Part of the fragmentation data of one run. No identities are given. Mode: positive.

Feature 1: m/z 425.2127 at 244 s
{"mz": [425.2162, 423.1975, 423.2810, 351.2661, 192.1342, 350.1754, 363.0547, 135.0803, 189.0195, 269.1515, 287.1718, 98.9039, 115.1169, 165.0871, 269.2199, 423.2440, 125.0990, 213.1439, 273.0849, 309.1745, 337.8793, 369.1621, 234.1187, 353.1950, 209.1634, 193.1192, 381.2033, 153.1213],
 "height": [100, 26, 23, 20, 18, 18, 16, 16, 16, 16, 16, 16, 16, 16, 15, 15, 15, 14, 14, 14, 14, 14, 14, 14, 13, 13, 13, 13]}

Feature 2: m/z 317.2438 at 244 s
{"mz": [266.1223, 198.1843, 209.2267, 109.0958, 243.0453, 290.1134, 193.0805, 207.0843, 189.0304, 216.0998, 97.0994, 149.0624, 302.1645, 199.0706, 146.0252, 214.1289, 245.0359, 268.1089, 199.1846, 95.0206, 239.0516, 172.0893, 235.0849, 309.1570, 317.2434, 125.0592, 128.1075, 213.1033],
 "height": [100, 67, 63, 59, 58, 57, 55, 54, 53, 52, 47, 47, 47, 46, 46, 46, 46, 46, 45, 44, 44, 43, 43, 43, 43, 42, 40, 40]}

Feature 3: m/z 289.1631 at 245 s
{"mz": [129.0570, 111.0470, 97.1078, 254.1623, 155.0114, 253.1555, 125.0980, 126.0996, 186.0823, 202.1029, 242.1136, 83.0890, 101.0591, 173.0556, 230.0709, 247.0317, 106.0814, 143.1079, 179.1013, 218.0858, 229.0619, 235.1674, 191.1410, 248.0043, 255.1584, 199.0343, 95.0458, 251.0880],
 "height": [100, 57, 42, 39, 37, 37, 36, 36, 36, 34, 34, 29, 29, 28, 28, 28, 28, 28, 28, 26, 26, 26, 25, 25, 25, 24, 24, 24]}

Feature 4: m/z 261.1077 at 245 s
{"mz": [261.1117, 144.0025, 225.0690, 204.0519, 149.1017, 176.0206, 201.1319, 107.0911, 227.0745, 242.1043, 109.1021, 235.1491, 149.0362, 162.1403, 191.0833, 257.0735, 244.1345, 97.0662, 217.0361, 124.9882, 209.0975, 201.0474, 230.1674, 199.0988, 242.1754, 165.0209, 209.1435, 178.0334],
 "height": [100, 36, 26, 24, 24, 24, 23, 23, 23, 22, 22, 22, 21, 20, 20, 20, 19, 18, 17, 16, 15, 14, 14, 14, 13, 12, 11, 10]}

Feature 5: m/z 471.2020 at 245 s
{"mz": [309.1487, 199.1232, 125.0971, 469.2497, 161.0537, 102.0703, 310.1453, 469.2038, 154.0230, 170.1262, 124.0775, 129.0882, 137.0641, 437.2028, 309.1923, 387.0673, 209.0946, 85.9361, 188.0978, 318.1877, 275.0804, 89.0598, 389.1507, 131.0698, 177.0448, 207.0730, 184.1484, 398.1946],
 "height": [100, 58, 52, 52, 46, 41, 41, 40, 39, 38, 36, 34, 34, 34, 33, 33, 33, 31, 31, 30, 30, 29, 29, 29, 29, 29, 28, 28]}

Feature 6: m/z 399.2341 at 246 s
{"mz": [399.2384, 189.1263, 147.1059, 278.1453, 140.1381, 213.1487, 99.0622, 385.1494, 361.2047, 295.7205, 268.1124, 342.1537, 357.1605, 317.1107, 101.0589, 225.1525, 340.1710, 86.0965, 382.2562, 175.1093, 190.1666, 136.0827, 241.1279, 300.1812, 81.0380, 187.0707, 140.1099, 302.2997],
 "height": [100, 54, 46, 46, 46, 44, 44, 44, 43, 42, 41, 41, 41, 40, 40, 40, 40, 38, 38, 37, 37, 36, 36, 36, 35, 35, 35, 35]}

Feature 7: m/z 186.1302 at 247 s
{"mz": [163.1142, 186.1288, 127.0975, 143.9931, 77.0076, 181.1263, 164.1149, 145.1066, 162.0120, 128.0931, 98.8823, 183.0711, 160.0563, 167.0959, 148.8567, 176.0682, 174.0771, 147.1035, 152.0729, 99.0583, 144.9943, 163.1418, 182.1282, 121.0658, 146.1022, 170.0511, 149.0960, 169.9759],
 "height": [100, 35, 33, 31, 29, 29, 27, 22, 20, 20, 19, 19, 18, 18, 18, 18, 17, 16, 15, 15, 15, 14, 14, 13, 13, 12, 11, 11]}

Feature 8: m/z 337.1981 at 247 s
{"mz": [337.1968, 335.1903, 249.1735, 247.1005, 221.1319, 249.1358, 202.1143, 151.0719, 130.0772, 137.8298, 125.0994, 197.1626, 271.1056, 308.1377, 136.0456, 212.2107, 279.0047, 291.0457, 118.0770, 203.1047, 258.1361, 227.0986, 251.1007, 278.1734, 87.0379, 277.0524, 153.0870, 222.0730],
 "height": [100, 27, 21, 20, 19, 19, 19, 19, 18, 18, 17, 17, 17, 17, 17, 17, 17, 17, 16, 16, 16, 16, 16, 16, 15, 15, 15, 15]}

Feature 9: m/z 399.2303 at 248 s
{"mz": [399.2333, 209.0660, 275.1333, 243.1510, 96.0875, 134.1118, 143.0809, 397.7030, 355.2345, 194.1124, 133.1060, 239.1257, 260.2259, 197.1096, 247.1411, 384.1670, 181.0851, 229.1222, 175.0988, 298.0909, 355.1146, 167.1242, 311.1740, 397.1898, 165.0950, 165.1333, 168.1408, 353.1618],
 "height": [100, 30, 30, 30, 28, 27, 26, 26, 25, 24, 24, 24, 24, 23, 23, 23, 23, 23, 22, 22, 22, 22, 22, 22, 21, 21, 21, 21]}

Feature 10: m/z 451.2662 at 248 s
{"mz": [111.0857, 333.1546, 151.0793, 449.2480, 99.0422, 434.2154, 229.0951, 207.0445, 342.0803, 363.0931, 82.0090, 131.0867, 272.0851, 198.0960, 401.1236, 277.1450, 121.0374, 139.0473, 174.1191, 253.0987, 285.1914, 347.8807, 371.1216, 205.1239, 324.2337, 156.0801, 226.8351, 333.1424],
 "height": [100, 100, 95, 95, 88, 88, 84, 83, 83, 83, 81, 78, 77, 76, 76, 75, 74, 74, 74, 74, 74, 72, 72, 71, 71, 70, 69, 69]}

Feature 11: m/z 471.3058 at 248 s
{"mz": [471.3036, 324.2061, 202.1074, 469.2566, 371.2866, 162.0746, 469.6864, 297.1478, 371.2089, 426.3109, 439.2671, 221.1467, 323.6720, 97.0290, 243.1479, 177.1090, 460.7511, 337.9565, 193.1221, 263.1168, 222.1144, 229.0740, 469.2283, 135.1105, 259.0856, 460.1454, 283.1205, 102.0703],
 "height": [100, 84, 65, 61, 55, 54, 50, 47, 45, 45, 45, 45, 45, 44, 44, 43, 43, 41, 40, 40, 40, 40, 40, 39, 39, 39, 38, 38]}

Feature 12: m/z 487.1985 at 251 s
{"mz": [325.1432, 181.1261, 485.2739, 477.1644, 119.0878, 279.1505, 368.0719, 158.0605, 325.1800, 99.0471, 485.1831, 128.1188, 269.0635, 313.0948, 119.0531, 211.1202, 143.0950, 173.1288, 193.0806, 340.8751, 467.1863, 154.0575, 181.0752, 294.2488, 326.1479, 358.2228, 226.1796, 265.1464],
 "height": [100, 48, 44, 44, 39, 39, 39, 38, 38, 37, 37, 36, 36, 36, 36, 36, 35, 35, 35, 35, 35, 35, 35, 35, 34, 34, 34, 34]}

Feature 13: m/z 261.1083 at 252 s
{"mz": [261.1101, 123.0825, 243.1533, 86.0964, 151.0753, 254.1843, 250.1281, 195.1439, 127.1105, 185.0207, 162.0086, 201.0798, 231.0518, 161.0637, 167.0315, 156.1072, 154.9198, 207.1787, 99.0404, 95.0787, 113.0616, 245.0546, 91.0518, 199.2361, 244.1685, 245.1418, 195.0689, 183.0763],
 "height": [100, 23, 22, 18, 15, 12, 11, 11, 10, 9, 9, 9, 9, 8, 8, 8, 8, 8, 8, 8, 8, 8, 7, 7, 7, 7, 7, 7]}

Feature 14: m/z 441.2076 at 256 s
{"mz": [441.2038, 131.0689, 337.0284, 399.1388, 185.0963, 435.0809, 116.0744, 147.1009, 317.2165, 363.2024, 339.1228, 99.0463, 107.0828, 115.0679, 364.2108, 246.0856, 147.0021, 349.2459, 141.0903, 145.0994, 261.0728, 89.0560, 245.0732, 421.2114, 143.1045, 181.0109, 211.1489, 133.1029],
 "height": [100, 12, 11, 10, 10, 9, 9, 9, 9, 9, 9, 9, 9, 8, 8, 8, 8, 8, 8, 8, 8, 8, 8, 8, 8, 8, 8, 7]}

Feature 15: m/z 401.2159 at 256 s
{"mz": [401.2200, 227.1259, 189.1069, 157.0814, 125.0969, 365.2027, 111.0813, 176.0837, 161.1343, 318.1660, 215.1540, 291.1436, 367.2369, 363.2345, 97.0641, 97.0984, 155.0608, 175.0881, 300.1774, 387.2408, 102.0521, 140.0768, 248.0604, 245.1603, 334.8678, 311.1490, 399.1558, 195.0799],
 "height": [100, 57, 40, 39, 38, 37, 37, 36, 35, 32, 32, 32, 32, 31, 31, 30, 30, 30, 30, 30, 30, 29, 29, 29, 28, 28, 28, 27]}

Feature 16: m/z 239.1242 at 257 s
{"mz": [163.0711, 125.0746, 221.1462, 149.0893, 147.0405, 203.0996, 137.0860, 177.0874, 99.0779, 168.0502, 109.1019, 175.1590, 230.1187, 163.0883, 99.0422, 83.0816, 113.1334, 193.0720, 151.0887, 145.0610, 127.0768, 188.1785, 164.0746, 117.0831, 221.1167, 227.0591, 211.0910, 234.0952],
 "height": [100, 76, 72, 69, 68, 68, 67, 67, 66, 66, 65, 65, 62, 61, 57, 55, 55, 55, 51, 47, 46, 46, 45, 43, 42, 35, 33, 32]}

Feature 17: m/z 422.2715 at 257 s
{"mz": [387.2357, 405.2508, 217.1479, 227.1304, 245.1417, 229.1470, 189.1122, 277.2668, 208.2184, 157.1295, 113.0552, 388.2359, 303.1534, 167.0698, 193.1218, 200.7681, 263.1097, 171.1032, 354.1480, 371.2344, 115.0763, 95.0864, 246.1379, 127.0969, 143.1068, 221.1078, 171.1308, 224.0587],
 "height": [100, 96, 82, 82, 73, 66, 65, 64, 61, 60, 54, 54, 53, 51, 51, 50, 49, 48, 48, 48, 47, 46, 46, 45, 45, 43, 42, 42]}

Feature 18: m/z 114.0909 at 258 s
{"mz": [114.0911, 113.0657, 113.9595, 113.0953, 113.1165],
 "height": [100, 11, 11, 10, 9]}

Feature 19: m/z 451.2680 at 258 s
{"mz": [451.2660, 449.2576, 433.2682, 235.0999, 449.1950, 165.0742, 101.0224, 353.1573, 449.7226, 275.1129, 99.0442, 179.0690, 132.0637, 274.0752, 342.2008, 187.0948, 215.1567, 399.1226, 208.1180, 167.0955, 233.0804, 426.0760, 122.1045, 434.2559, 448.7367, 273.1776, 421.2112, 434.2269],
 "height": [100, 56, 28, 27, 27, 26, 26, 26, 25, 24, 23, 23, 23, 23, 23, 22, 22, 22, 21, 21, 21, 21, 21, 21, 21, 20, 20, 20]}

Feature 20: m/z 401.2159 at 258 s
{"mz": [367.9189, 382.2438, 335.8614, 222.1021, 152.0530, 135.0755, 251.1348, 229.1397, 381.2184, 136.0917, 287.0671, 330.2202, 133.1005, 151.0447, 287.2422, 134.1115, 233.0713, 385.2111, 121.1049, 223.1402, 310.0802, 249.1090, 393.7122, 285.1687, 399.1512, 213.1176, 167.1007, 292.1618],
 "height": [100, 92, 83, 79, 74, 73, 72, 71, 67, 66, 66, 66, 65, 65, 65, 63, 62, 62, 61, 61, 61, 60, 60, 59, 59, 58, 57, 56]}

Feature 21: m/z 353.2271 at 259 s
{"mz": [353.2299, 351.2106, 174.0741, 340.1264, 239.0976, 333.2047, 351.2415, 155.0979, 213.0712, 167.0981, 202.1026, 263.1808, 133.0662, 143.1044, 319.1950, 321.6575, 222.1259, 129.0971, 169.0800, 216.1581, 267.1559, 138.1308, 195.0882, 214.1549, 163.0805, 168.1456, 205.1264, 99.0482],
 "height": [100, 16, 14, 14, 13, 11, 11, 11, 10, 10, 10, 10, 10, 10, 10, 10, 9, 9, 9, 9, 9, 9, 9, 9, 9, 9, 9, 8]}

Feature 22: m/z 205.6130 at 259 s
{"mz": [194.1013, 139.0505, 129.0564, 176.1127, 127.1104, 157.0772, 203.1097, 193.0445, 161.0636, 202.1083, 203.0165, 125.1392, 185.0881, 186.0955, 183.0062, 179.0717, 141.9842, 183.0815, 195.0632, 168.0451, 171.0476, 197.0059, 199.0676, 185.1059, 109.1040, 184.8934, 105.1293, 167.1059],
 "height": [100, 72, 63, 63, 60, 59, 55, 51, 49, 48, 48, 47, 47, 47, 47, 45, 44, 43, 43, 36, 34, 34, 34, 34, 32, 28, 17, 16]}

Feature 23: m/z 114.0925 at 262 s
{"mz": [114.0910, 96.0834, 85.0775],
 "height": [100, 15, 2]}

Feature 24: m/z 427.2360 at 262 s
{"mz": [425.2510, 425.2209, 381.8360, 143.1139, 290.0895, 299.1076, 425.2325, 325.1573, 141.1304, 249.0946, 165.0820, 161.1266, 166.0924, 205.1008, 201.1204, 220.0657, 388.0412, 177.0901, 269.1024, 299.1346, 384.6964, 227.1161, 101.0625, 125.0902, 153.0966, 222.1526, 384.4664, 105.0336],
 "height": [100, 80, 63, 61, 60, 58, 58, 55, 49, 47, 46, 46, 46, 46, 45, 45, 45, 44, 44, 44, 44, 43, 42, 42, 41, 41, 41, 40]}

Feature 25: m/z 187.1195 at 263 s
{"mz": [187.1217, 163.1150, 163.0729, 110.0571, 118.0315, 95.8653, 105.0702, 145.9867, 164.1230, 127.1104, 181.1190, 89.0147, 163.9397, 165.1154, 156.0723, 77.0075, 127.0925, 93.0332, 145.1113, 84.9584, 115.0977, 119.9527, 123.0774, 181.9535, 159.9605, 155.0558],
 "height": [100, 26, 17, 16, 15, 15, 15, 15, 14, 14, 13, 13, 13, 12, 12, 12, 12, 11, 11, 10, 10, 9, 8, 7, 5, 2]}

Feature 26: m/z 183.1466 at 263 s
{"mz": [156.1419, 141.9580, 165.1363, 96.0776, 138.1238, 183.1469, 137.0931, 166.1411, 159.9730, 108.0373, 153.0351, 149.0951, 159.9404, 150.0156, 161.9705, 162.0869, 111.1138, 140.9864, 113.9640, 121.1028, 152.0788, 164.0059, 95.0845, 112.1208, 84.9584, 170.0560, 160.9702, 179.9800],
 "height": [100, 78, 71, 66, 56, 56, 53, 49, 47, 45, 45, 40, 39, 38, 36, 36, 36, 35, 34, 34, 33, 33, 29, 29, 27, 26, 25, 23]}

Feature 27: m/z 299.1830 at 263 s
{"mz": [149.1030, 279.0806, 179.0691, 136.0803, 257.2772, 80.9305, 98.9869, 239.0884, 289.1524, 181.0804, 297.2432, 109.0563, 297.1781, 167.1359, 189.1151, 276.0337, 282.1642, 299.1797, 256.1338, 141.1540, 200.0449, 207.1328, 177.0584, 245.1486, 264.2364, 129.0519, 221.0931, 281.1660],
 "height": [100, 61, 59, 57, 54, 53, 53, 49, 47, 46, 45, 44, 44, 42, 42, 42, 41, 41, 40, 39, 37, 37, 37, 37, 37, 36, 35, 35]}

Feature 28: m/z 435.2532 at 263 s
{"mz": [435.2525, 351.1468, 236.1345, 393.1524, 375.7810, 185.0108, 103.0425, 211.1489, 279.1702, 96.8859, 394.1740, 181.0189, 229.1428, 381.2108, 149.0567, 340.1558, 377.1936, 433.1612, 99.0502, 138.1051, 179.1356, 109.0625, 164.1179, 353.1761, 373.3457, 398.1940, 418.2383, 248.0979],
 "height": [100, 40, 38, 38, 33, 32, 31, 31, 31, 31, 31, 30, 30, 30, 29, 29, 29, 29, 28, 28, 28, 27, 27, 27, 27, 27, 27, 26]}

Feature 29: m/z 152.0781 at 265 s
{"mz": [135.0804, 117.0424, 141.0739, 150.0522, 129.0579, 139.0741, 121.0238, 125.1037, 93.0678, 138.0188, 107.0829],
 "height": [100, 66, 65, 64, 63, 60, 56, 50, 37, 37, 29]}

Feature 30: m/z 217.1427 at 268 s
{"mz": [217.1449, 135.1221, 96.0895, 206.0961, 171.1417, 126.0953, 172.1105, 93.0680, 125.0966, 130.1317, 195.0498, 95.0498, 97.9929, 107.0892, 135.0806, 89.0599, 183.0981, 214.1700, 102.9782, 111.1172, 199.1297, 201.1096, 196.0867, 171.0949, 85.0998, 173.0846, 202.1286, 129.0590],
 "height": [100, 62, 61, 61, 59, 58, 57, 52, 52, 52, 48, 47, 47, 46, 46, 44, 44, 44, 44, 44, 44, 44, 40, 39, 38, 38, 36, 36]}

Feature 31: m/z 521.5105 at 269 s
{"mz": [519.2886, 519.3230, 89.0580, 107.0913, 285.1278, 507.5074, 384.2452, 428.2054, 322.1754, 456.9658, 134.1119, 366.7426, 512.6533, 80.0622, 287.1656, 338.2162, 293.1974, 149.1674, 133.0620, 401.2213, 356.1645, 124.1208, 133.0941, 307.1302, 321.1700, 109.0960, 206.1275, 226.1112],
 "height": [100, 58, 49, 47, 42, 42, 38, 37, 36, 35, 34, 34, 34, 33, 32, 32, 31, 31, 30, 30, 29, 29, 29, 29, 29, 28, 28, 28]}

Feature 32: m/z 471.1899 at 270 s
{"mz": [245.0698, 471.1920, 209.0465, 227.1247, 301.1001, 177.0587, 263.0816, 453.2252, 227.0565, 243.1107, 260.1105, 133.0894, 319.1058, 141.0881, 246.0565, 301.1326, 299.1833, 357.1554, 417.1868, 159.0770, 223.0626, 143.1061, 208.0210, 453.2739, 181.0540, 223.1704, 419.2927, 163.1062],
 "height": [100, 72, 49, 47, 38, 36, 36, 36, 34, 31, 30, 30, 30, 29, 29, 29, 28, 28, 28, 27, 27, 27, 27, 27, 26, 26, 26, 25]}

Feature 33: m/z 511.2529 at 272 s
{"mz": [511.2474, 99.0418, 89.0611, 297.6822, 267.1287, 243.7989, 232.1226, 477.2467, 164.1053, 206.7811, 457.9130, 124.0895, 431.2581, 461.3010, 139.0516, 253.1078, 239.1715, 455.2556, 179.0692, 145.0994, 465.3232, 508.2715, 174.0611, 188.1023, 237.0794, 309.1683, 334.1588, 432.2908],
 "height": [100, 19, 18, 18, 13, 12, 12, 12, 12, 12, 12, 11, 11, 11, 11, 11, 11, 11, 11, 10, 10, 10, 10, 10, 10, 10, 10, 10]}

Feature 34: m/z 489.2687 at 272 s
{"mz": [471.2480, 227.1237, 245.1345, 453.2312, 301.1793, 489.2747, 473.2542, 185.0747, 152.0972, 165.0846, 177.1167, 469.2292, 397.1912, 163.8431, 258.1166, 375.1822, 113.0912, 193.0888, 433.2736, 163.1085, 227.0486, 441.7030, 190.1176, 378.1896, 111.0819, 209.1778, 283.1473, 343.0860],
 "height": [100, 73, 71, 55, 52, 49, 39, 38, 35, 35, 34, 34, 33, 33, 33, 33, 32, 32, 32, 32, 32, 32, 31, 31, 31, 31, 30, 30]}

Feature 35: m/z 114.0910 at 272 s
{"mz": [114.0913, 114.0419, 114.0594, 113.8557],
 "height": [100, 14, 11, 6]}

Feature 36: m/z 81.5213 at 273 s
{"mz": [79.0179, 79.8648],
 "height": [100, 49]}

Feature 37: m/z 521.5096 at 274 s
{"mz": [519.3040, 210.1164, 485.2188, 223.1318, 279.0943, 111.0480, 213.0600, 459.1011, 321.9415, 106.0385, 167.0625, 355.1145, 276.1597, 379.1920, 483.3465, 485.2804, 507.4961, 228.0792, 303.9194, 317.1709, 209.1665, 387.2003, 442.4851, 160.0915, 222.0670, 475.2907, 247.9449, 279.1906],
 "height": [100, 42, 40, 39, 38, 36, 34, 34, 33, 32, 32, 32, 31, 29, 29, 29, 29, 28, 28, 28, 27, 27, 27, 27, 27, 27, 26, 26]}

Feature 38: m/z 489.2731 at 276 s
{"mz": [227.1261, 453.2476, 471.2570, 145.1161, 487.2760, 489.2738, 311.1420, 363.2100, 487.2484, 175.1407, 133.0846, 167.0622, 243.1413, 385.3245, 189.1107, 107.0849, 129.0610, 133.0135, 335.1794, 253.1267, 105.0662, 146.0972, 458.2023, 175.0907, 212.2104, 278.1317, 120.9672, 420.2532],
 "height": [100, 95, 81, 62, 51, 48, 47, 47, 45, 45, 44, 43, 43, 43, 42, 41, 40, 40, 40, 38, 38, 38, 38, 37, 37, 37, 37, 37]}

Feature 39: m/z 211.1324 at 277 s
{"mz": [211.1300, 149.0578, 116.0080, 181.0992, 105.0723, 119.0793, 195.1271, 83.0871, 164.0517, 177.1801, 193.1261, 154.0229, 192.0157, 125.9834, 111.0447, 150.0570, 168.0838, 192.0736, 168.1122, 99.0740, 141.9984, 89.9625, 168.1663, 191.0693, 123.1171, 194.1648, 175.1117],
 "height": [100, 57, 49, 43, 39, 39, 38, 38, 37, 37, 36, 35, 35, 34, 34, 34, 34, 32, 28, 27, 27, 26, 26, 25, 24, 20, 15]}

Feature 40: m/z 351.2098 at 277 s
{"mz": [351.2061, 171.1049, 177.0928, 96.0873, 257.2613, 315.2192, 125.0369, 253.1963, 235.0696, 157.1246, 284.7614, 311.1419, 250.0871, 306.1479, 155.0954, 349.1456, 349.1915, 109.0355, 200.9626, 211.1258, 190.1197, 266.9156, 281.1800, 333.2582, 109.0604, 259.2003, 187.0894, 187.1139],
 "height": [100, 46, 42, 41, 39, 39, 38, 38, 36, 35, 35, 35, 33, 33, 33, 32, 32, 31, 31, 31, 30, 30, 30, 30, 29, 29, 28, 27]}

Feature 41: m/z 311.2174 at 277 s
{"mz": [155.1103, 99.0799, 219.0701, 143.1021, 268.1511, 159.0993, 208.0293, 277.1902, 115.9288, 239.0577, 245.0638, 282.0374, 220.1011, 263.1357, 186.1010, 141.1304, 171.0633, 276.2111, 282.0774, 115.0764, 141.0171, 113.0996, 257.1848, 267.1982, 283.1201, 126.0905, 258.1517, 107.0848],
 "height": [100, 80, 80, 75, 74, 73, 73, 73, 70, 66, 66, 65, 64, 64, 63, 62, 62, 62, 62, 61, 60, 59, 59, 59, 59, 58, 58, 57]}

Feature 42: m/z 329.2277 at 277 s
{"mz": [295.2221, 311.2206, 293.2122, 157.1167, 181.1286, 294.2080, 247.1720, 123.1197, 288.1494, 139.1115, 125.0947, 266.2275, 291.1842, 310.1364, 205.1578, 229.0797, 307.1051, 211.1330, 312.2159, 259.0692, 169.0827, 231.0093, 125.0569, 259.2068, 137.0675, 185.1179, 229.0556, 177.0452],
 "height": [100, 65, 57, 56, 54, 50, 50, 48, 48, 47, 45, 44, 43, 43, 41, 41, 41, 40, 40, 40, 39, 39, 38, 38, 37, 37, 37, 36]}

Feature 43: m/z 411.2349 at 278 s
{"mz": [411.2353, 409.2164, 167.0776, 351.2222, 143.0926, 101.0609, 124.1051, 409.2780, 286.1788, 283.1736, 365.2814, 375.2396, 135.0941, 125.0658, 99.0423, 87.0545, 313.2107, 217.1325, 207.1500, 225.1463, 149.0142, 209.1202, 349.2162, 359.2052, 189.0413, 333.1421, 333.1999, 185.1369],
 "height": [100, 68, 65, 65, 64, 58, 56, 55, 53, 48, 48, 48, 47, 45, 45, 43, 43, 42, 41, 41, 40, 40, 39, 39, 39, 39, 39, 38]}

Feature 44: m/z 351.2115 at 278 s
{"mz": [351.2167, 149.1016, 349.1986, 176.0707, 96.0776, 165.0839, 349.1644, 183.1032, 295.9665, 317.2910, 135.0816, 168.0710, 245.0858, 111.0123, 119.0835, 163.1518, 250.9178, 305.1472, 243.1384, 349.3948, 127.0723, 153.0869, 156.0973, 314.1721, 331.6853, 345.1089, 123.0775, 332.1924],
 "height": [100, 34, 29, 23, 22, 21, 20, 19, 19, 18, 18, 18, 17, 17, 17, 17, 17, 17, 16, 16, 15, 15, 15, 15, 14, 14, 14, 14]}

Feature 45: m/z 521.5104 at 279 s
{"mz": [87.0450, 519.2811, 119.0900, 507.4984, 252.1190, 386.1095, 124.0820, 117.0927, 131.0720, 333.2729, 80.0514, 164.1079, 461.9120, 446.2100, 169.1268, 201.0924, 239.1070, 199.0735, 420.3391, 339.9691, 249.1074, 308.9160, 231.1122, 177.1145, 460.3070, 133.0846, 189.1235, 461.2372],
 "height": [100, 91, 82, 80, 75, 74, 71, 70, 70, 70, 70, 69, 69, 68, 67, 66, 66, 65, 65, 64, 63, 63, 62, 60, 59, 58, 58, 58]}

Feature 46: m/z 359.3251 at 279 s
{"mz": [160.0964, 240.2313, 105.0296, 284.1849, 331.1678, 161.1041, 231.2089, 268.1610, 205.1067, 199.0735, 338.1316, 114.0891, 241.2370, 353.1877, 311.1948, 120.1096, 160.1291, 109.0564, 280.1378, 341.1981, 267.1529, 303.2195, 153.1312, 349.1756, 279.1971, 183.1601, 261.1083, 267.1106],
 "height": [100, 66, 24, 19, 18, 18, 18, 18, 17, 16, 16, 16, 16, 16, 16, 16, 16, 15, 15, 15, 14, 14, 14, 14, 14, 13, 13, 13]}

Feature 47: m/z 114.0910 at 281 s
{"mz": [114.0901, 97.0642],
 "height": [100, 15]}

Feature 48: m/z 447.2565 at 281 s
{"mz": [133.0627, 429.2529, 297.1316, 259.1476, 431.2357, 447.2499, 245.1384, 134.0781, 272.1568, 280.1442, 295.2006, 107.0880, 203.1298, 242.1349, 341.2271, 356.1448, 260.0651, 213.1322, 215.0723, 404.2543, 147.8879, 235.1061, 237.1436, 284.1779, 309.2827, 173.0998, 292.1211, 428.2660],
 "height": [100, 20, 18, 17, 15, 14, 14, 13, 13, 13, 11, 11, 11, 11, 11, 11, 10, 10, 10, 10, 10, 10, 10, 10, 10, 10, 10, 10]}

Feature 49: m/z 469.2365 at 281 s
{"mz": [467.2219, 469.2394, 254.1175, 163.1084, 213.1031, 119.0877, 123.1193, 367.1834, 209.0914, 467.3190, 176.0942, 239.0853, 249.1026, 299.2137, 346.1766, 408.2329, 449.1833, 218.1530, 233.1564, 333.1565, 401.1707, 109.1061, 453.3894, 89.0766, 136.0778, 204.1964, 212.0840, 159.1419],
 "height": [100, 79, 43, 40, 38, 38, 37, 36, 36, 36, 35, 34, 33, 33, 33, 33, 33, 33, 33, 33, 33, 32, 32, 32, 32, 32, 32, 31]}

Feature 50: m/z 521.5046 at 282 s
{"mz": [519.2710, 315.1838, 253.2184, 406.3754, 332.1992, 483.1577, 163.0094, 175.0117, 487.2957, 165.1254, 282.7555, 168.1095, 391.2195, 519.3243, 396.4782, 221.1404, 274.1313, 153.0882, 209.1460, 218.1207, 265.1516, 289.1862, 431.9765, 464.1487, 201.0978, 399.2300, 133.0838, 498.4850],
 "height": [100, 69, 68, 66, 63, 58, 56, 54, 54, 53, 53, 52, 52, 51, 50, 50, 49, 48, 48, 48, 48, 48, 48, 48, 47, 47, 47, 47]}

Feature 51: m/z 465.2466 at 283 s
{"mz": [465.2496, 463.2982, 207.1269, 175.0879, 369.1781, 95.0883, 213.1204, 261.1592, 405.1619, 253.0285, 125.0613, 319.1931, 414.9272, 244.2054, 445.1643, 178.1285, 154.0153, 168.1120, 409.2977, 166.0692, 245.0729, 463.2673, 115.0805, 249.1148, 250.1025, 127.0722, 140.0625, 161.0534],
 "height": [100, 45, 39, 35, 35, 34, 32, 32, 32, 30, 29, 28, 28, 27, 27, 27, 26, 26, 26, 26, 26, 25, 25, 25, 25, 24, 24, 24]}

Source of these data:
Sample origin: Homo sapiens
Instrument: maXis
Preparation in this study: Moist swabs (50% ethanol) extracted in ethanol-water 1:1; reverse phase C18 LC, positive electrospray on a maXis Impact HD QTOF; amitriptyline as internal standard.
Study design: Forensic study of skin chemistry from swabs of volunteers' hands (fingers and palm) and of their personal objects such as phones, keys and wallets. Samples come from many healthy volunteers, analysed by LC-MS/MS.
Sample: clinical group: healthy; extract: ethanol-water (1:1); material: skin swab, palm; method: C18 reverse phase, ESI positive, maXis Impact HD
Project: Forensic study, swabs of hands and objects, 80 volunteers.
